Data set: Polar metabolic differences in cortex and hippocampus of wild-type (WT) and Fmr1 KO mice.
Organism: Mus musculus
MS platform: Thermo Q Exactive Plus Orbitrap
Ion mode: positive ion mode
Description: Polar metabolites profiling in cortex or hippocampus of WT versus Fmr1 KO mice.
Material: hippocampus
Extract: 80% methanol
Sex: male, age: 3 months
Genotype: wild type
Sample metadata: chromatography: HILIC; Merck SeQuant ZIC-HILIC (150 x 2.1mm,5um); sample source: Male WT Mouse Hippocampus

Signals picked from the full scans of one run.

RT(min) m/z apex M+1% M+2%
2.05 362.253 4.2e5 - -
2.05 230.175 4.1e5 - -
2.05 209.117 3.9e5 - -
2.05 172.133 3.8e5 - -
2.05 245.186 3.5e5 - -
2.05 289.158 3.4e5 - -
2.05 187.144 3.4e5 - -
2.05 191.107 2.5e5 - -
2.05 83.050 2.4e5 - -
2.05 249.148 2.1e5 - -
2.05 244.154 1.6e5 - -
2.05 117.070 1.6e5 - -
2.07 239.139 1.1e6 - -
2.07 231.078 1.0e6 25 -
2.07 369.351 9.8e5 28 -
2.07 227.128 9.5e5 - -
2.07 288.180 9.0e5 - -
2.07 216.159 7.7e5 - -
2.07 710.592 7.3e5 44 -
2.07 332.163 7.2e5 - -
2.07 231.170 6.5e5 - -
2.07 192.159 5.8e5 - -
2.07 152.143 5.6e5 - -
2.07 170.154 5.5e5 - -
2.07 175.015 4.6e5 - -
2.07 256.175 4.5e5 - -
2.07 209.138 4.5e5 - -
2.07 218.085 4.3e5 - -
2.07 288.217 4.2e5 - -
2.07 316.102 3.8e5 - -
2.07 773.945 3.8e5 70 -
2.07 133.086 3.6e5 - -
2.07 450.269 3.4e5 - -
2.07 583.198 3.3e5 - -
2.07 415.232 3.3e5 - -
2.07 215.175 3.2e5 - -
2.07 243.099 3.1e5 - -
2.07 73.137 3.0e5 - -
2.07 381.188 2.9e5 - -
2.07 225.112 2.7e5 - -
